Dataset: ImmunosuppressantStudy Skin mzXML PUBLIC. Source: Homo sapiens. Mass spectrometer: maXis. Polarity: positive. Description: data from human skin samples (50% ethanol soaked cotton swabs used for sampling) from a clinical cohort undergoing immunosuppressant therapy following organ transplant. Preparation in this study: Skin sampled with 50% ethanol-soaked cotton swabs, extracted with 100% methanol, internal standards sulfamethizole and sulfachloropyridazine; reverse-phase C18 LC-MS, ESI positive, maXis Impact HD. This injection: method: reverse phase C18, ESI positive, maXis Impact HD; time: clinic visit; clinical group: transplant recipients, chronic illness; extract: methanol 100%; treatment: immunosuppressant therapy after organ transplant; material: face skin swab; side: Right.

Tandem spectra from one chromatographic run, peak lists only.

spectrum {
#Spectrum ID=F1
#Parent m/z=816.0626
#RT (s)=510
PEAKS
816.062 100
313.197 28
185.126 17
505.337 16
349.201 15
176.133 14
814.559 14
233.295 14
331.207 13
587.548 13
123.118 12
679.462 12
292.225 11
759.912 11
233.170 10
271.093 10
203.066 10
206.151 10
437.201 10
701.347 10
175.128 9
383.212 9
529.365 9
157.131 9
217.109 9
385.816 9
390.252 9
533.183 9
604.879 9
291.218 9
517.777 9
117.090 9
487.318 8
545.375 8
447.290 7
563.380 7
}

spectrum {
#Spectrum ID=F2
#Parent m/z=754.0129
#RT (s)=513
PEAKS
87.043 100
203.129 82
359.207 34
650.423 33
733.996 33
175.126 32
229.141 30
533.328 27
573.365 25
591.372 25
88.045 21
111.078 20
459.288 20
751.536 20
152.943 20
349.082 20
516.337 20
233.028 19
279.187 19
89.047 19
596.343 19
99.080 18
400.728 18
438.301 18
457.273 18
520.227 18
631.393 18
670.463 18
251.268 17
344.868 17
751.181 17
}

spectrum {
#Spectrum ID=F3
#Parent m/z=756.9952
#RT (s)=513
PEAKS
756.993 100
203.132 17
87.048 11
145.083 10
235.173 10
418.267 10
733.977 10
475.295 10
341.200 9
417.246 8
733.501 8
115.076 7
313.194 7
346.345 7
374.930 7
213.114 6
135.062 6
261.165 6
710.480 6
183.102 6
256.098 6
704.481 6
708.464 6
87.026 6
289.189 6
455.753 6
711.972 5
721.815 5
754.997 5
195.972 5
561.366 5
584.387 5
}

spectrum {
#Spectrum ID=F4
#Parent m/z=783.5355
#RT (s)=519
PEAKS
87.043 100
203.127 96
319.209 42
399.234 40
117.090 39
233.177 39
200.118 37
88.049 35
145.084 34
175.131 33
533.330 32
591.378 27
776.419 27
341.192 26
725.806 26
359.200 25
400.270 24
573.377 24
261.169 23
427.920 23
763.011 23
184.998 21
417.245 21
159.140 20
260.088 20
274.203 19
402.748 19
541.405 19
193.089 19
}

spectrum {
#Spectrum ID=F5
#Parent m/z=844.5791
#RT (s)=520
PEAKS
844.581 100
117.091 19
175.135 12
559.522 11
729.024 11
842.221 10
101.098 10
313.192 9
389.253 8
835.570 8
309.166 8
659.008 8
621.416 8
157.125 7
263.950 7
186.133 7
560.515 7
233.172 7
251.183 7
445.031 7
298.092 7
566.317 7
204.129 7
229.138 7
291.187 7
842.111 7
116.087 6
273.163 6
311.290 6
564.386 6
837.534 6
413.360 6
}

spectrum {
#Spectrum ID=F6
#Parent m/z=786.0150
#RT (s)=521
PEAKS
786.013 100
87.043 24
762.504 13
203.129 11
341.203 10
261.167 10
417.247 8
88.046 8
117.091 6
515.341 6
255.153 6
650.400 6
649.400 6
533.323 6
251.121 5
287.185 5
669.458 5
763.022 5
641.041 5
766.505 5
173.084 5
783.422 5
223.092 4
411.362 4
457.280 4
291.218 4
784.054 4
216.998 4
319.207 4
434.296 4
236.066 4
536.896 4
559.520 4
767.882 4
}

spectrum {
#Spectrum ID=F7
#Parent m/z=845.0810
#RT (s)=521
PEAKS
845.080 100
175.132 30
843.560 28
233.177 27
291.217 22
389.266 15
371.236 11
186.127 9
342.240 9
437.214 9
185.120 9
429.277 8
563.374 8
310.156 8
506.330 8
157.091 8
215.148 8
425.205 8
750.685 8
234.182 8
306.255 8
559.522 8
795.550 8
377.166 7
821.481 7
99.082 7
331.042 7
650.240 7
223.119 7
233.104 7
250.171 7
438.285 7
447.252 7
505.338 7
841.764 7
}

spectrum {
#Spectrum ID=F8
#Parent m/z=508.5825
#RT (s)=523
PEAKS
508.579 100
184.894 17
297.350 10
211.159 9
270.312 9
193.117 9
140.044 8
298.347 8
506.550 7
346.788 7
}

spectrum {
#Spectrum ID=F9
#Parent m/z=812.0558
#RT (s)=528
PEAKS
87.043 100
203.127 69
233.179 52
417.248 40
341.192 30
261.174 27
359.204 27
145.083 22
175.135 20
88.047 19
115.073 18
591.374 18
279.187 18
229.111 17
707.445 17
206.142 16
399.237 16
255.160 15
457.282 15
191.016 14
632.423 14
117.088 13
132.109 13
235.030 13
647.531 13
279.126 12
559.540 12
749.474 12
}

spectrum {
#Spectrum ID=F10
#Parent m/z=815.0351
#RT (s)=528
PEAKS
815.035 100
87.043 20
203.126 13
417.244 8
261.168 8
341.194 8
631.397 8
319.216 7
359.207 7
476.289 7
791.550 7
184.889 6
707.451 5
766.505 5
475.287 5
157.115 5
813.513 4
320.210 4
371.237 4
573.354 4
123.041 4
221.140 4
317.881 4
319.147 4
533.330 4
97.066 4
731.995 4
361.227 3
}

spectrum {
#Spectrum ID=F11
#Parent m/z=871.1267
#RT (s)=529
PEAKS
117.092 100
175.133 72
233.173 36
87.042 31
115.078 28
186.119 26
255.157 25
679.455 24
282.138 22
785.509 20
216.178 20
309.148 19
465.358 19
563.378 19
737.503 19
216.992 19
284.807 19
291.219 19
360.247 19
546.663 18
825.425 18
262.190 18
287.181 18
345.231 18
429.284 18
431.288 18
566.858 18
564.378 17
587.545 17
295.904 16
371.228 15
389.258 14
447.298 14
251.185 13
503.311 13
}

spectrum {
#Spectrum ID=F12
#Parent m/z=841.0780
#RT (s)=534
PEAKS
87.044 100
203.127 98
841.079 45
117.091 39
233.174 34
157.124 30
823.546 25
533.331 24
200.125 23
417.249 22
229.146 21
457.274 20
319.221 20
591.375 20
261.167 17
554.869 17
493.326 17
590.361 16
337.153 16
475.296 16
649.409 16
476.298 16
109.103 15
139.070 15
400.780 15
99.073 14
568.779 14
277.027 14
378.254 14
430.263 14
707.448 14
837.672 14
}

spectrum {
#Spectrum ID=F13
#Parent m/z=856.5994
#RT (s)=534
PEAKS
117.092 100
175.131 99
87.044 94
197.115 72
203.126 59
853.591 57
317.877 55
186.129 53
145.084 51
313.199 48
319.167 47
387.206 47
802.544 47
838.093 47
157.029 46
359.196 46
427.277 46
608.789 46
491.152 42
233.175 41
307.149 40
317.906 40
325.208 40
746.440 40
97.062 39
205.893 39
229.141 39
272.195 39
745.412 39
96.064 37
337.226 37
609.742 37
823.571 37
856.601 37
118.093 36
261.169 36
}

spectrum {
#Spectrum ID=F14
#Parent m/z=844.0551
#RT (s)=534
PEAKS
844.055 100
87.043 26
203.127 13
117.089 9
233.177 7
319.212 7
399.234 7
261.171 7
429.278 7
204.134 6
418.254 6
417.246 6
841.070 6
465.987 6
841.574 6
457.277 6
533.336 6
476.289 6
545.372 5
707.471 5
298.092 5
295.149 5
632.941 5
279.172 5
258.161 5
825.562 5
842.081 5
157.118 5
689.447 5
749.490 5
591.480 4
841.013 4
97.064 4
}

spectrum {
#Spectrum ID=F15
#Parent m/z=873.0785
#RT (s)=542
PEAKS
873.077 100
87.043 14
203.127 13
870.610 10
475.289 8
258.168 7
233.178 6
197.114 6
204.131 6
157.124 6
175.129 6
871.043 6
261.169 5
476.295 5
870.681 5
318.876 5
117.090 5
591.368 4
871.548 4
255.024 4
319.210 4
616.586 4
200.960 4
650.418 4
871.105 4
115.073 4
53.006 4
203.095 4
145.085 4
320.217 4
631.402 4
}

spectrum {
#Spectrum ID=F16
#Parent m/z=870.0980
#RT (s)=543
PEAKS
87.044 100
203.126 62
261.169 59
175.133 23
204.131 22
117.089 21
399.239 21
867.660 17
870.102 17
649.426 17
849.579 15
233.176 14
707.448 13
867.569 13
377.251 13
319.208 13
475.285 12
145.082 12
765.501 12
844.048 11
531.323 11
359.210 11
258.161 10
593.371 10
866.558 10
229.143 10
675.604 10
341.195 9
515.317 9
575.365 9
796.767 9
200.121 9
766.496 9
}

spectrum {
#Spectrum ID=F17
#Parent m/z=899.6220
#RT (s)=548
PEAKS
87.044 100
233.174 71
255.152 71
203.127 60
899.623 52
261.171 47
145.086 43
883.559 43
592.368 42
313.194 40
765.498 38
191.135 35
156.144 33
161.062 33
475.279 33
707.454 33
728.008 33
321.210 32
610.781 32
823.531 32
881.603 32
176.132 32
87.079 31
291.228 30
341.199 30
645.263 30
99.082 29
200.123 29
206.137 29
222.141 29
317.871 29
333.132 29
435.317 29
206.904 28
233.028 28
617.909 28
}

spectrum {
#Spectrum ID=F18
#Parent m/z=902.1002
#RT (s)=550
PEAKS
902.100 100
203.128 29
87.043 19
261.170 15
417.248 15
157.124 12
341.191 11
399.243 10
900.119 10
319.207 9
899.605 9
221.140 8
145.083 8
878.605 8
258.165 8
200.132 7
163.093 7
879.575 7
899.116 6
533.325 6
429.269 6
765.501 6
821.510 6
649.405 5
184.216 5
476.301 5
707.475 5
88.047 5
229.141 5
702.445 5
899.271 5
115.075 5
213.117 5
330.209 5
640.411 5
873.096 5
}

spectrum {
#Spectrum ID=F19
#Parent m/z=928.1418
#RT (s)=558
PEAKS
87.043 100
203.129 83
261.171 56
928.136 54
319.209 41
117.093 39
99.079 38
200.124 35
591.364 31
229.138 30
417.246 30
255.153 25
707.454 25
204.131 25
648.383 25
341.189 24
115.077 23
283.260 23
171.103 21
175.134 21
234.177 21
292.215 21
295.896 20
823.539 20
235.158 20
117.074 19
844.057 19
925.727 19
926.620 19
155.113 18
429.277 18
613.418 18
765.501 18
359.206 18
924.549 18
399.239 17
}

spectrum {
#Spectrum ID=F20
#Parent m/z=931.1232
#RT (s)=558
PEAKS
931.122 100
203.129 18
87.043 18
417.246 14
928.633 12
929.139 12
928.141 9
99.081 8
200.123 8
261.167 8
175.133 7
765.492 6
319.212 6
823.544 6
109.104 6
609.960 5
647.420 5
140.072 5
377.254 5
505.333 5
881.587 5
235.173 4
457.277 4
794.504 4
477.287 4
298.130 4
359.210 4
432.290 4
176.138 4
277.206 4
641.021 4
145.088 4
203.936 4
229.145 4
255.155 4
291.197 4
}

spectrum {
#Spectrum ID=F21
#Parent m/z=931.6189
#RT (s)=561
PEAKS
931.624 100
87.043 32
203.129 26
929.655 17
928.634 16
359.208 15
515.305 13
262.172 13
506.596 13
117.092 13
261.166 12
255.156 12
200.125 11
534.338 11
341.197 11
235.161 10
476.297 10
766.501 10
159.154 10
287.198 10
418.876 10
545.383 10
929.951 10
175.132 9
475.286 9
310.230 9
657.363 9
928.138 9
275.009 8
649.402 8
88.045 8
457.273 8
119.049 8
127.083 8
197.111 8
204.134 8
}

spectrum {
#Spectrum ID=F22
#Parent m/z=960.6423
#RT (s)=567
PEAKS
960.639 100
261.173 41
87.043 40
203.125 39
958.155 26
123.079 23
958.655 21
883.553 21
957.643 21
957.686 20
175.129 16
341.193 16
533.342 16
291.217 15
402.944 14
234.011 13
957.158 13
183.075 13
200.123 13
649.416 13
499.232 12
157.120 12
367.277 12
417.239 11
527.355 11
582.363 11
712.164 11
204.132 11
239.151 11
345.220 11
475.284 11
794.487 11
823.540 11
958.047 11
101.092 11
117.090 11
}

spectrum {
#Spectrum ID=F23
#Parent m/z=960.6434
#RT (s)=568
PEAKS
960.648 100
87.043 48
957.672 28
958.166 24
203.128 23
261.170 23
957.157 19
823.537 17
200.118 17
197.117 15
175.131 14
399.231 13
476.297 13
316.204 12
487.325 12
106.965 11
383.762 11
475.290 11
592.367 11
393.854 11
956.747 11
341.195 11
233.177 11
899.094 11
533.317 10
675.987 10
699.903 10
319.203 10
379.203 10
649.421 10
88.046 10
359.196 10
532.026 10
707.444 10
831.707 10
874.608 10
}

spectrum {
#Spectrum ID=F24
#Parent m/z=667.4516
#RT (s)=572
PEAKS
667.451 100
117.091 18
447.295 15
619.402 14
233.173 12
389.258 11
622.019 11
467.308 10
147.017 9
168.041 9
648.083 9
170.031 8
329.200 8
269.050 8
359.206 8
468.312 8
475.287 8
533.333 8
338.313 8
87.044 7
223.122 7
284.260 7
288.888 7
597.589 7
299.156 7
331.216 7
}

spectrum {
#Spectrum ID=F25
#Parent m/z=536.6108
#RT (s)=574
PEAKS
536.611 100
282.277 22
534.596 10
284.326 8
298.347 7
101.070 7
270.313 6
295.923 6
299.309 5
283.260 5
281.092 5
281.296 5
403.284 5
198.088 5
295.896 5
319.210 5
421.231 5
533.565 4
191.014 4
317.086 4
335.327 4
239.967 4
213.985 4
300.319 4
271.317 3
}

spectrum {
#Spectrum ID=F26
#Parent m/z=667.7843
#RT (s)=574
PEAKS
667.784 100
283.268 18
505.337 11
429.276 10
317.878 10
368.940 10
295.893 10
386.740 10
389.242 10
603.408 10
175.132 10
666.200 9
169.059 9
203.127 9
628.073 9
284.263 8
554.371 8
423.269 7
446.280 7
467.160 7
651.520 7
262.164 7
359.189 7
568.357 7
}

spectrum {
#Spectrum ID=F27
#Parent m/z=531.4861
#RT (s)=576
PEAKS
531.485 100
195.969 20
188.045 10
190.052 9
221.119 9
277.156 9
101.068 8
136.045 8
336.017 8
128.953 8
205.888 8
329.183 8
345.035 8
263.954 6
209.074 6
529.382 6
325.104 6
431.270 6
473.203 6
}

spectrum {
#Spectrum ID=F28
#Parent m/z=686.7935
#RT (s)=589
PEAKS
686.797 100
87.043 30
417.237 19
117.092 18
429.284 15
313.195 14
175.137 14
347.221 14
203.126 13
472.314 13
627.555 13
197.114 13
475.292 13
525.866 12
169.028 11
539.410 10
457.272 10
195.968 10
380.247 9
508.884 9
525.363 9
655.451 9
676.231 9
684.959 9
115.076 9
568.376 9
}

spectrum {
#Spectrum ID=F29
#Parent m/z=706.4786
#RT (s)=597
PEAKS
706.477 100
226.952 21
690.452 14
261.156 13
691.133 12
280.975 12
389.903 12
284.175 12
475.280 11
510.317 11
616.805 11
90.973 11
158.964 11
623.903 11
263.951 11
369.192 11
526.021 11
531.316 11
639.408 11
690.122 11
260.937 10
413.963 10
653.820 10
704.201 10
313.219 10
447.283 10
535.872 10
402.133 10
697.198 10
173.149 9
}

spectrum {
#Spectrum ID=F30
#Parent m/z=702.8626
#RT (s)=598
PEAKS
226.951 100
158.964 28
362.925 27
430.918 13
90.976 10
294.939 9
298.859 8
227.960 8
159.024 6
193.150 6
384.265 6
91.980 6
313.187 5
556.705 5
317.899 5
291.218 5
431.898 5
}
